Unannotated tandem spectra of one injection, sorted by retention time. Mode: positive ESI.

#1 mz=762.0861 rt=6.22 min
large	184.0724
medium	185.0799 / 577.5151 / 623.4893 / 758.5508
small	86.0939 / 703.5695

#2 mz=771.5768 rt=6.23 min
large	582.5431
medium	184.0727 / 579.5380 / 580.5365 / 581.5413 / 630.5283 / 754.5641
small	728.4898 / 754.5331

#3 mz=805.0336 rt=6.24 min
large	184.0722 / 367.1934 / 621.4792 / 622.4907 / 624.5054 / 717.5873 / 745.4669 / 760.4390
medium	185.0787 / 478.3319 / 479.3260 / 623.4855 / 623.5103 / 746.4846 / 758.5712 / 759.4140 / 759.4431 / 803.4590

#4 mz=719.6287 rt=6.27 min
large	184.0734 / 185.0764
medium	186.0776 / 701.5827

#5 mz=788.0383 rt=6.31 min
large	184.0739 / 185.0775 / 186.0767 / 603.5241 / 603.5430 / 646.4871 / 647.5071 / 782.5725
medium	647.5333 / 649.5657 / 744.4532 / 745.4521 / 758.5593 / 758.5876 / 759.5645 / 759.5994 / 768.5473 / 783.5691

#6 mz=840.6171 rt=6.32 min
large	655.5649 / 699.5328
medium	782.5682
small	184.0734

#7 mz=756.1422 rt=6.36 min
large	184.0731
medium	146.9855 / 599.5140 / 600.4924 / 696.4796 / 734.5771 / 754.0945 / 754.5342

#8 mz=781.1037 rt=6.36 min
large	184.0743 / 575.5024 / 597.4805 / 598.4883 / 721.4720 / 722.4785
medium	146.9814 / 465.2348 / 576.4976 / 599.5037 / 639.5341 / 732.5520 / 733.5518 / 754.5299 / 755.5486 / 758.5639 / 759.5726 / 760.5695

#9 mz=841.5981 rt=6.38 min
large	656.5690 / 700.5374 / 783.5706
medium	655.5604
small	184.0736 / 699.5357 / 758.5665 / 782.5699

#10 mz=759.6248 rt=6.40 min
large	184.0738 / 185.0764
medium	125.0007 / 757.1495

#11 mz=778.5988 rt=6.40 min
large	637.5186
medium	184.0730 / 720.5532
small	623.5049

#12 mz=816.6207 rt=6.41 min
large	675.5323 / 758.5675
medium	184.0735 / 631.5626

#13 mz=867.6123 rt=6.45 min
large	726.5518
medium	725.5491 / 809.5869

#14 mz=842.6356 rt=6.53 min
large	701.5504 / 784.5840
medium	184.0737 / 657.5724
small	659.5049 / 783.4963

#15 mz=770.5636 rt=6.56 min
large	629.4880 / 727.4641
medium	184.0750 / 487.2173 / 647.5023
small	164.0097 / 601.5205 / 627.5287 / 711.4986 / 734.5566 / 756.5573

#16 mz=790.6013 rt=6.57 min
large	605.5493 / 649.5183
medium	184.0734 / 732.6055

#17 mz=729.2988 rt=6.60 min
large	184.0726 / 711.5980
medium	264.2719 / 265.2702 / 531.5370 / 548.5441 / 549.5504 / 567.5471 / 588.5354 / 710.5925
small	252.2705 / 282.3069 / 364.3010 / 531.5578 / 566.5618 / 586.5153 / 587.5206 / 716.5461

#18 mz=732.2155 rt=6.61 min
large	184.0733
medium	185.0763 / 714.5969
small	125.0000 / 730.2669

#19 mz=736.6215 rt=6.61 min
large	184.0731 / 185.0761
medium	125.0001 / 186.0776 / 734.2244

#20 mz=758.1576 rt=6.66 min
large	184.0729
medium	698.4781 / 699.4852
small	574.4843 / 575.4948 / 734.5648 / 756.5505

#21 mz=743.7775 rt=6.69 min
large	184.0736 / 734.5674 / 735.5723
medium	185.0762 / 602.5220 / 736.5721

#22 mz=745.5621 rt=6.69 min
large	734.5662
medium	184.0739 / 573.4910 / 604.5357 / 697.4796 / 735.5767
small	478.3323

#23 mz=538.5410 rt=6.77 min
large	264.2690 / 520.5091
medium	252.2691 / 282.2804 / 502.4969
small	490.4993

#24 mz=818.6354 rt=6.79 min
large	677.5468 / 760.5822
medium	184.0736 / 633.5776

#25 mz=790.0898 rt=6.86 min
large	184.0748 / 185.0778 / 186.0791 / 605.5511
medium	125.0015 / 525.3647 / 627.5356 / 649.5212
small	187.0794

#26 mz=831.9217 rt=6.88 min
large	184.0745 / 603.5376 / 744.5602 / 810.6053 / 811.5966
medium	185.0782 / 368.1938 / 786.6016 / 786.6229 / 788.4741 / 811.6298 / 812.6000 / 812.6285 / 812.6502
small	503.1771 / 811.6675

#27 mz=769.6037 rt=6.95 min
large	628.5361
medium	341.3048 / 342.3086 / 627.5335

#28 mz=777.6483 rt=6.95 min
large	184.0731 / 364.2617 / 385.2726 / 386.2783 / 392.2928 / 413.3053 / 414.3092 / 636.5437
medium	365.2638 / 393.2970 / 537.3181 / 627.5372 / 628.5413 / 635.5403 / 759.5490 / 768.5530 / 769.5584
small	509.2841

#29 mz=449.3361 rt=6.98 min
large	59.0626
medium	407.3799 / 414.3389

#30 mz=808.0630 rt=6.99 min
large	184.0730
medium	185.0741 / 625.5059 / 652.5364 / 666.5524 / 667.5555 / 749.5156 / 760.5786 / 782.5645 / 786.5980 / 787.6112 / 788.6166
small	603.5350 / 665.5554 / 749.5923 / 761.5963 / 762.5983 / 774.5046

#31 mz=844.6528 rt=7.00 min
large	786.5998 / 844.6454
medium	184.0735 / 659.5988 / 703.5654

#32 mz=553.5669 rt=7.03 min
large	264.2689 / 265.2724 / 535.5269
medium	282.2790 / 283.2820 / 517.5153
small	252.2693 / 253.2723 / 505.5154

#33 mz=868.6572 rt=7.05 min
large	810.5992
medium	184.0737 / 868.6495
small	683.5953

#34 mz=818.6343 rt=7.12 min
large	760.5827
medium	184.0728 / 633.5775 / 677.5494

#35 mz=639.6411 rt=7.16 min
large	88.1132 / 639.6387
medium	264.2690 / 534.5298 / 604.5124
small	516.5222 / 552.5383 / 622.4573

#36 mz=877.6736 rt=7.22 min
large	776.5562 / 778.5706 / 817.5209 / 877.6701
medium	184.0716 / 385.2733 / 392.2907 / 635.5351 / 637.5559 / 653.5461 / 746.6062 / 760.5854 / 762.6049 / 774.4822 / 790.6186 / 814.5102 / 816.5258 / 819.6066

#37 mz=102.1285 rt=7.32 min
large	60.0481 / 102.1300
medium	60.0849
small	58.0678 / 74.0990

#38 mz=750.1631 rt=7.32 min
large	184.0744 / 186.0801 / 579.5341 / 580.5625 / 605.5416 / 607.5582 / 608.5655 / 609.5164 / 609.5671 / 746.5942
medium	185.0778 / 386.2806 / 605.5760 / 609.5327 / 609.5837 / 609.6110 / 720.5510 / 720.5699

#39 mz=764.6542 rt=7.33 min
large	184.0730 / 185.0757
medium	125.0002 / 186.0777 / 762.1676

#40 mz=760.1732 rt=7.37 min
large	184.0744

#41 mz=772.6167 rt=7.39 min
large	631.5633 / 772.6093
medium	184.0742 / 763.6017
small	630.5545 / 762.6013 / 764.6083

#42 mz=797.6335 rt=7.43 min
large	656.5695
medium	184.0736 / 655.5655 / 788.6166 / 789.6193

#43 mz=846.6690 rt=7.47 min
large	788.6144
medium	184.0727 / 661.6125 / 846.6638
small	705.5792

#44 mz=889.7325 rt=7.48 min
large	788.6156
medium	184.0735 / 789.6163
small	790.6140

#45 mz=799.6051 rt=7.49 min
large	788.6161 / 799.6011
medium	184.0739 / 627.5316 / 658.5796 / 751.5286 / 789.6230
small	605.5532

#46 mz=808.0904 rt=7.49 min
large	808.0911
medium	184.0734 / 504.3450 / 506.3623 / 788.6189
small	185.0779 / 445.2804 / 505.3464 / 507.3579 / 605.5493 / 606.5540 / 665.5654 / 666.4363 / 666.5880 / 667.6003 / 762.5901 / 767.4780 / 768.5084

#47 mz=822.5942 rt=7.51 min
large	681.5811 / 822.6065
medium	764.6085
small	184.0739

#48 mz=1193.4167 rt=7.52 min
large	788.6170 / 810.5944 / 1193.4075
medium	184.0734 / 751.5263 / 789.6209 / 811.5997
small	627.5317

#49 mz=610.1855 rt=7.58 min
large	313.2738 / 337.2734 / 355.0696 / 575.5020 / 610.1848
medium	221.0853 / 267.0003 / 281.0512 / 339.2903 / 593.5155
small	263.2358 / 311.2591 / 400.9846 / 415.0382

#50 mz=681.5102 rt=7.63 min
large	608.3941 / 664.4573
medium	495.2661 / 496.2697 / 551.3288 / 552.3311
small	607.3915

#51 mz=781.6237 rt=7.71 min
large	389.3064 / 390.3098 / 392.2928 / 393.2965 / 640.5749
medium	512.3146 / 513.3179 / 763.5856
small	307.3003 / 639.5719

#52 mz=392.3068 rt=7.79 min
large	149.0238 / 150.0269
medium	167.0341 / 168.0377 / 280.1627
small	71.0871 / 279.1590

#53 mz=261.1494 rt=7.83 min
large	98.9772 / 139.9996 / 160.0349
medium	99.9809 / 140.9634 / 141.0036 / 141.0381 / 159.0013 / 159.9968 / 200.0647 / 201.0290 / 220.0496 / 220.0946 / 226.1516
small	113.0642 / 201.0561

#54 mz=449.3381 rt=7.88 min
large	59.0632 / 449.3379

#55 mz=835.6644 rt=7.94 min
large	835.6575
medium	184.0733 / 652.5980 / 776.5923
small	185.0765 / 748.6272

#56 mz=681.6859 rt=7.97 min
large	664.4561 / 681.6873
medium	88.1133 / 495.2695 / 496.2677 / 552.3298 / 576.5677 / 607.3972 / 608.3915
small	551.3310 / 594.5786 / 594.5956

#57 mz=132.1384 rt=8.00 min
large	86.0981 / 132.1400
medium	58.0672 / 90.0933
small	72.0837 / 74.0619 / 100.1129 / 114.1300 / 115.0842 / 115.1399

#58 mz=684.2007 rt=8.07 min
large	684.2020
medium	341.0193 / 355.0721 / 429.0895
small	147.0668 / 207.0330 / 221.0831 / 266.9999 / 281.0504 / 295.1054 / 400.9894 / 475.0056 / 489.0519

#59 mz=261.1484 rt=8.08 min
large	98.9772 / 99.9816 / 140.0016 / 141.0039 / 141.0371 / 201.0586
medium	88.1123 / 158.9973 / 159.0350 / 159.0465 / 160.0003 / 160.0366 / 200.0577 / 200.9680 / 220.0894

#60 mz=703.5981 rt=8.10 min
large	703.5930
medium	59.0636 / 184.0721
small	605.5339 / 685.5403 / 701.3135

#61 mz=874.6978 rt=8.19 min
large	689.6423 / 816.6452
medium	184.0737

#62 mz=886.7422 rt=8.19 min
large	886.7424
small	59.0632 / 184.0733 / 264.2690 / 506.3765 / 602.3223 / 630.6123 / 648.6306 / 648.6548 / 689.6343 / 754.6013 / 810.6635 / 810.6902 / 826.5225 / 826.5651 / 827.5170 / 828.6855 / 828.7090

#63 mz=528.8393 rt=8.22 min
large	367.1961 / 507.3505 / 528.8383
small	86.0964

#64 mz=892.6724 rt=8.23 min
large	892.6749
medium	184.0733 / 834.6067
small	761.5798 / 791.6235 / 810.6070 / 810.6191

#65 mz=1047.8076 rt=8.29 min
large	184.0730 / 282.2789 / 651.5369 / 1030.7765
medium	656.5903 / 657.5952 / 657.6268 / 1018.7166 / 1041.7097
small	623.4964 / 736.5327 / 987.6000

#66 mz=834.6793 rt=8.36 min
large	834.6716
medium	184.0737
small	693.6115 / 831.9850

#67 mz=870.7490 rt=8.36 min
large	870.7433
medium	184.0729 / 632.6299 / 785.5715 / 785.6051 / 794.6868 / 812.6996
small	264.2667 / 632.6454 / 685.6343 / 726.5142 / 753.5573 / 810.5762 / 810.5936 / 812.6064 / 812.6314 / 834.6586 / 834.7042

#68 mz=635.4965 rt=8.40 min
large	226.1813 / 264.2654 / 562.4293 / 562.4762

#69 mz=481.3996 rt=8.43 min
large	88.1132 / 481.3925
medium	59.0640 / 89.1088 / 89.1180 / 132.1327 / 282.0631 / 373.9672 / 413.2756
small	132.1432 / 257.0061

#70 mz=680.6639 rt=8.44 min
large	680.6646
medium	59.0627 / 551.3286 / 607.3906 / 663.4538
small	439.2020 / 495.2660 / 604.5988 / 622.6139 / 678.4942

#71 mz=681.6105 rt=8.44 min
large	59.0629 / 608.3936 / 664.4548
medium	60.0654 / 495.2664 / 496.2734 / 551.3236 / 552.3293 / 604.6031 / 605.6002 / 605.6320 / 622.6079 / 663.6282 / 664.4991
small	264.2704 / 265.2729 / 662.3472 / 679.5057

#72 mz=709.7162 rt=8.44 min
large	709.7143
medium	88.1136 / 604.6018 / 622.6108
small	59.0649 / 252.2681 / 264.2650 / 586.5833 / 586.6122 / 632.6276

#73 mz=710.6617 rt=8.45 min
large	88.1130 / 605.6086
medium	89.1168 / 264.2711 / 604.5835 / 623.6112
small	478.3145 / 575.5948 / 590.5397 / 605.5788 / 650.5135 / 650.5405 / 666.5803 / 693.6160

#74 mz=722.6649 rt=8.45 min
large	605.6068 / 722.6576
medium	59.0644 / 100.1128 / 101.1108 / 264.2658 / 265.2740 / 282.2901 / 581.5306 / 587.5911 / 604.6041 / 607.5686 / 622.6252 / 623.6173 / 631.6406 / 649.6276
small	321.2066 / 662.5252

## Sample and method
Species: Mus musculus
Health: control
Material: retina
Genotype: db/m
Enos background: +/+
Dataset: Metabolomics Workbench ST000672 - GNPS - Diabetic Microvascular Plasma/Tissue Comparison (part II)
